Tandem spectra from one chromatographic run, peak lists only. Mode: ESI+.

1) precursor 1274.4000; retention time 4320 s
324.363,21
325.367,18
352.394,21
353.397,17
618.693,11
619.694,23
620.699,13
636.702,475
637.706,1000
638.709,542
639.713,40

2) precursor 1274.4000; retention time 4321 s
619.945,13
637.036,528
637.951,1000
638.854,439
639.644,23

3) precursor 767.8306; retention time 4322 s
132.138,158
133.142,27
619.697,12
636.701,179
637.706,1000

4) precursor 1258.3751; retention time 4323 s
324.362,31
325.363,11
352.394,28
604.674,19
605.684,11
608.667,10
609.667,10
618.688,21
619.692,11
622.686,970
623.689,938
636.701,951
637.705,1000
650.720,12

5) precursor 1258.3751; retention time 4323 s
605.013,10
609.898,16
619.883,11
622.939,995
623.911,861
625.119,13
636.959,1000
637.912,946
638.661,45
650.983,21
651.975,16

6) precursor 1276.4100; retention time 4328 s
324.363,13
325.363,16
352.393,15
353.397,11
354.400,12
619.699,14
620.698,16
621.699,12
636.700,164
637.705,680
638.708,1000
639.711,655
640.715,162
1162.759,13
1260.640,10

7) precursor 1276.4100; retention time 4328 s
620.962,14
636.936,190
637.940,737
638.916,1000
639.904,644
640.915,154

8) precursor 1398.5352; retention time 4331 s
506.566,21
507.567,28
535.606,14
636.698,67
637.706,120
638.707,47
745.833,18
762.843,424
763.845,1000
764.849,568

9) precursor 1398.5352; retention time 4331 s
636.942,46
637.949,59
638.909,22
763.167,561
764.106,1000
765.076,466
765.803,30

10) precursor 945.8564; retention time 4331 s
605.851,45
607.018,41
607.913,52
631.755,99
643.800,44
644.710,40
645.734,42
646.906,106
647.889,42
672.900,39
883.266,56
886.282,68
887.141,70
888.131,77
889.243,76
890.155,105
909.310,64
910.175,125
911.233,169
927.233,462
928.207,792
929.173,1000

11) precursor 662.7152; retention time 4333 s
644.923,1000

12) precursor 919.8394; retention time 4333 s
563.590,49
564.774,63
591.719,130
592.764,213
603.685,59
604.772,123
605.831,69
606.831,62
617.712,47
619.795,228
620.825,461
631.777,107
632.874,150
635.949,44
662.901,68
663.949,67
859.884,50
864.064,1000
884.294,43
901.255,335
902.196,682
903.122,330

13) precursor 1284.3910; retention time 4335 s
622.944,104
636.885,713
638.148,70
648.861,1000
652.751,168
653.696,90
662.956,69
680.852,389
681.775,281
695.910,152
696.804,121
697.901,163
708.157,72
708.919,67
722.838,116
723.805,390
724.816,130
725.766,72
946.120,68
1224.442,105
1228.484,71
1266.436,390

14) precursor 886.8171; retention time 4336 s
95.086,45
97.102,39
106.917,28
123.118,39
137.133,43
140.143,80
184.073,84
251.935,21
274.943,22
452.231,23
570.260,26
724.409,22
770.731,19
813.870,27
829.791,258
830.795,1000
854.891,29
868.912,111

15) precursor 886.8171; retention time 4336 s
535.737,44
563.766,131
587.766,32
600.719,27
601.757,49
602.826,37
603.727,180
615.824,29
627.750,36
628.785,52
629.755,90
829.352,37
830.038,976
831.046,1000
832.035,39
840.178,25
851.182,35
852.060,28
855.261,28
868.143,143
869.179,435
870.081,389

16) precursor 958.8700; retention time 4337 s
602.709,107
603.739,153
604.756,218
605.748,126
629.778,96
630.761,270
631.776,254
632.803,259
633.811,167
656.769,103
657.785,302
658.784,704
659.805,499
660.773,162
661.815,115
686.922,80
687.873,58
923.117,99
924.102,108
940.460,211
941.166,799
942.117,1000

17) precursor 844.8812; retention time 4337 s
184.093,46
504.692,35
538.744,41
578.813,39
590.717,45
604.811,44
606.923,37
608.875,923
659.875,111
689.079,44
772.048,35
785.165,60
787.038,58
789.023,367
799.198,62
809.161,99
810.184,176
813.188,129
826.201,50
827.165,1000
828.094,841
829.262,49

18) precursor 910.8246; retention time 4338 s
599.678,116
600.752,63
601.712,111
602.726,51
603.722,60
605.756,104
606.729,53
625.749,825
626.734,487
627.746,1000
628.734,518
629.738,62
653.794,257
654.761,148
655.867,39
681.805,37
852.168,49
853.140,56
854.060,42
892.198,236
893.194,335
894.172,57

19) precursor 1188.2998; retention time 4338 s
296.331,34
324.361,15
352.394,19
534.599,11
552.607,944
580.639,142
608.669,145
618.681,18
636.701,1000

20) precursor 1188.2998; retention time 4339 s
534.805,12
552.776,709
553.645,15
580.822,117
608.862,119
636.866,1000
637.833,27
1170.429,10

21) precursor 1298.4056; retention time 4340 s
350.377,21
352.394,38
356.387,12
618.693,17
636.702,1000
644.709,22
662.717,980
694.590,196
695.593,225
711.624,14
721.581,10
737.651,12
1233.436,12
1268.281,21

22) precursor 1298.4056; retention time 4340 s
618.927,11
636.898,887
637.925,35
645.022,12
662.924,1000
664.075,20
694.768,135
695.774,155
711.805,19
737.899,22
1280.466,12

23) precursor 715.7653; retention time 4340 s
393.683,78
421.681,54
435.686,73
449.693,59
463.692,66
474.773,144
475.804,75
477.682,80
491.706,78
505.744,94
519.776,105
533.744,93
547.847,76
561.837,72
575.893,95
589.826,109
603.929,105
631.999,76
645.865,91
697.035,155
697.996,1000
698.937,83

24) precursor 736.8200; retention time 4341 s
184.069,20
301.372,24
442.510,28
520.861,27
564.876,34
582.730,57
610.909,20
633.065,29
638.983,42
648.965,22
662.890,51
677.046,36
678.880,37
679.979,23
680.927,359
681.888,23
690.973,43
701.188,24
701.933,54
718.001,137
719.000,532
719.937,1000

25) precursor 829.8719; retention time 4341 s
493.684,22
506.781,34
562.876,24
573.771,21
576.719,22
577.742,61
717.068,32
718.033,33
731.943,22
746.170,23
756.164,20
770.156,50
772.170,40
773.294,43
774.080,166
775.146,26
784.199,29
788.202,40
794.215,174
798.167,47
812.115,1000
813.103,79

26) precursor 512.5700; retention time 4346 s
106.918,12
141.909,11
259.866,10
300.769,11
334.044,10
340.383,16
356.389,194
357.392,951
358.395,1000
440.114,10
474.477,11

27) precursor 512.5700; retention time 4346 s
172.108,21
339.688,11
359.192,1000
360.101,137
361.804,20
381.700,27
422.769,12
424.728,51
427.191,11
436.747,15
437.694,27
441.260,32
454.497,35
455.476,22
456.675,17
467.667,14
476.690,14
477.944,38
478.812,22
486.709,15
493.964,40
494.828,118

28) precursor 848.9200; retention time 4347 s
217.253,58
519.746,58
520.803,75
548.818,106
549.714,242
551.834,55
575.760,247
576.934,82
577.822,128
603.753,73
682.875,103
789.133,48
791.181,61
793.019,120
794.044,132
796.003,79
813.153,113
814.142,554
815.039,51
830.215,147
831.163,1000
832.145,830

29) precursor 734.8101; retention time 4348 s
155.199,10
184.138,18
675.220,11
705.266,10
716.107,56
717.254,250
718.031,1000

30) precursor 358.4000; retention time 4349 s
146.106,14
180.106,33
190.192,11
200.855,10
242.852,14
256.200,32
286.326,21
299.179,48
329.353,29
338.661,1000
341.719,258
349.729,14

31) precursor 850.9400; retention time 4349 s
95.086,710
97.101,655
102.125,293
109.101,445
110.041,336
143.106,514
164.118,373
282.318,315
357.386,339
399.161,351
500.379,442
551.510,359
577.519,1000
657.055,375
691.813,357
754.563,433
813.255,628
832.859,715

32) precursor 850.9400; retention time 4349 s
549.816,20
550.757,11
551.671,98
552.705,11
563.781,10
577.761,146
579.689,22
754.152,12
793.071,13
794.216,21
794.992,34
796.017,80
798.171,15
802.077,30
807.153,14
815.217,101
816.180,98
819.114,14
821.351,11
833.119,1000
834.063,87
836.195,10

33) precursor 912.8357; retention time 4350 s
589.774,42
627.745,53
629.750,466
655.793,57
852.190,40
853.126,82
854.138,184
855.145,185
856.155,236
857.048,157
865.088,59
866.094,54
867.188,53
870.296,64
871.260,50
876.165,44
877.265,74
880.092,40
881.127,50
894.158,638
895.180,1000
896.060,309

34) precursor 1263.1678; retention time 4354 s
604.915,160
652.764,270
653.978,356
668.107,107
680.705,200
681.945,137
684.377,97
703.796,230
926.193,165
955.430,89
1136.111,89
1148.480,133
1159.834,84
1176.549,151
1202.892,144
1204.439,260
1205.676,131
1206.760,108
1218.414,88
1228.680,82
1245.652,247
1246.540,1000

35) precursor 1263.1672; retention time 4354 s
582.935,246
652.805,980
680.764,591
702.728,486
768.823,176
953.072,216
997.204,287
1008.983,225
1091.550,183
1112.790,183
1151.492,257
1161.613,207
1162.493,163
1176.740,159
1203.743,377
1204.542,151
1205.516,401
1227.776,243
1244.811,475
1245.549,1000
1246.428,266
1253.984,381

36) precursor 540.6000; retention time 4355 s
101.942,32
108.845,35
114.871,35
131.111,31
146.083,43
189.805,37
283.317,40
297.336,48
300.326,476
301.329,1000
302.333,566
339.378,44
340.388,63
380.735,38
394.336,37

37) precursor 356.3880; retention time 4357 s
100.121,204
111.140,780
155.850,256
171.049,260
217.068,622
218.854,108
220.150,189
222.982,204
266.745,207
281.746,266
283.281,93
298.014,1000
308.231,142
340.186,399
341.201,204
342.171,144
354.674,116

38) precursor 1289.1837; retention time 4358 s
566.840,60
588.659,132
654.079,70
654.930,63
680.843,284
681.983,169
685.743,200
687.663,75
689.776,65
703.907,102
729.004,62
729.875,85
943.401,83
951.141,88
978.331,79
993.166,61
1082.821,65
1178.408,143
1230.610,183
1232.782,69
1256.459,63
1272.553,1000

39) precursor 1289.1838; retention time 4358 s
582.756,165
637.616,530
638.851,450
651.927,553
653.020,639
654.056,285
680.851,461
700.934,133
702.923,356
703.691,159
712.886,303
729.013,262
740.677,207
937.155,184
951.166,216
1067.425,126
1159.671,204
1229.540,269
1262.598,124
1270.690,153
1271.695,1000
1272.551,123

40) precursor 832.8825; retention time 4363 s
135.080,206
163.150,233
184.073,600
189.128,264
203.142,1000
204.144,231
243.176,273
244.177,246
245.189,235
351.891,197
384.432,200
425.247,191
490.133,179
538.592,304
539.597,586
750.047,224
759.861,353
791.868,225
799.143,215
815.884,677

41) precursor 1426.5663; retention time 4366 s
534.598,41
535.600,26
636.701,127
637.706,94
772.861,15
773.868,17
790.874,811
791.877,1000

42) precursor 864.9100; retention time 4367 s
538.875,42
539.843,61
565.899,63
591.865,44
593.947,41
596.982,47
612.982,50
724.985,64
793.221,60
800.136,69
802.123,52
805.135,52
807.232,655
808.216,537
809.080,85
811.978,67
829.012,64
830.096,63
833.137,65
846.381,93
847.173,1000
848.220,632

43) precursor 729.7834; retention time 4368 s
390.412,83
391.355,68
477.679,79
491.656,80
505.688,81
519.800,95
533.740,88
547.816,99
561.782,89
574.830,77
575.840,128
589.821,92
603.913,95
617.928,87
631.930,104
645.924,93
659.938,81
673.972,110
702.990,102
711.018,157
711.936,1000
712.891,117

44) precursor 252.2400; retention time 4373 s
98.092,12
113.134,69
140.135,532
153.169,1000
153.946,34
155.170,142
166.203,61
192.155,25
210.212,26

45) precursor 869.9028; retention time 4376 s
267.226,37
337.412,33
435.526,35
477.671,34
519.674,34
631.916,32
757.949,32
772.098,37
782.114,35
786.106,37
796.140,35
800.022,33
810.047,47
812.109,88
813.070,40
814.099,77
824.213,53
828.239,35
834.207,97
851.135,138
852.125,1000
853.149,67

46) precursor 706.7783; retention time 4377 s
97.101,12
184.073,175
296.332,16
298.311,11
310.348,9
323.331,24
324.328,14
326.340,10
338.378,47
351.363,26
352.393,39
354.372,14
355.375,13
356.389,200
450.510,11
534.561,56
552.569,37
618.653,24
636.672,15
687.766,12
688.774,37
706.784,1000

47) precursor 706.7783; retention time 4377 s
184.130,37
384.654,40
438.676,23
450.699,33
552.789,459
566.842,31
580.730,32
582.903,34
618.874,135
637.024,49
646.880,69
648.101,31
649.043,51
650.870,43
661.055,119
673.018,29
688.004,131
688.978,696
689.983,1000

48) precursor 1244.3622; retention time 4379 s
296.331,21
324.363,17
352.393,44
580.639,250
590.658,15
608.670,962
618.691,18
636.701,1000
664.732,272

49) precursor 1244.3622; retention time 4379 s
580.830,224
590.880,10
608.876,900
609.795,35
636.912,1000
637.603,42
638.418,11
664.958,329

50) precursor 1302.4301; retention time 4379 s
324.362,103
325.366,73
326.372,12
328.355,11
338.379,15
352.394,302
353.397,218
354.401,39
356.388,34
357.391,18
618.691,36
619.694,71
620.698,32
636.701,511
637.705,1000
638.708,491
646.721,32
647.725,81
648.728,41
664.732,471
665.736,984
666.740,533

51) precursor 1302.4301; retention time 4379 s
619.881,15
636.952,558
637.909,919
638.892,373
664.957,583
665.934,1000
666.913,425
667.706,18

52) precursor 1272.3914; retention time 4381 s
296.331,19
324.362,12
352.394,61
590.663,16
608.670,938
618.691,17
636.701,728
646.722,21
664.732,1000

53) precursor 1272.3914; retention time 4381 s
608.902,790
609.974,15
636.927,592
637.759,16
664.968,1000
665.957,24

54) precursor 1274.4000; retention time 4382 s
296.332,17
297.333,17
324.360,12
352.393,58
353.397,46
356.391,13
591.661,22
608.670,482
609.673,910
610.677,408
619.696,13
636.702,295
637.705,581
638.708,248
647.727,10
664.732,469
665.736,1000
666.739,531
1160.004,15
1263.081,13
1268.304,21

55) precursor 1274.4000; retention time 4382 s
591.833,12
608.884,482
609.893,848
610.893,379
636.939,287
637.935,558
638.908,244
639.595,13
665.002,519
665.972,1000
666.969,543
667.939,14

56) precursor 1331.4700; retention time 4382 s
352.394,36
353.397,42
354.400,16
647.726,23
648.731,21
664.732,322
665.736,1000
666.740,968
667.743,322

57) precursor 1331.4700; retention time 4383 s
647.969,13
648.999,11
665.111,459
665.989,1000
666.894,796
667.861,219
668.699,12

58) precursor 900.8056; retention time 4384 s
664.911,1000
665.858,20
844.089,10
865.265,18
882.246,44
883.196,84
884.144,16

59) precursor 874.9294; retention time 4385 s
243.257,24
519.732,70
532.821,19
550.712,45
575.801,158
576.682,27
590.956,28
603.605,31
608.887,18
638.007,60
638.928,86
801.205,55
815.248,22
819.056,22
822.240,112
840.096,1000
841.206,29
843.187,19
847.206,21
856.136,106
857.149,341
858.122,287

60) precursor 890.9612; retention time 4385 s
217.254,88
563.843,102
566.849,148
567.894,71
589.959,69
591.861,195
594.867,116
604.666,75
605.857,102
606.807,103
617.897,89
622.904,140
816.163,112
835.952,144
838.176,163
855.215,106
856.236,499
859.187,91
860.442,61
872.263,314
873.203,967
874.282,1000

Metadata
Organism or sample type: Homo sapiens
Mass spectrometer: LTQ Orbitrap Velos
Preparation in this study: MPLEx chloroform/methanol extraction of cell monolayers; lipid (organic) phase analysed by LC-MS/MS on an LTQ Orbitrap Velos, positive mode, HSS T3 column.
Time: 12 h
Method: lipidomics LC-MS/MS positive mode, HSS T3 column, LTQ Orbitrap Velos
Material: primary human airway epithelial cells
Treatment: icMERS-CoV infection
Data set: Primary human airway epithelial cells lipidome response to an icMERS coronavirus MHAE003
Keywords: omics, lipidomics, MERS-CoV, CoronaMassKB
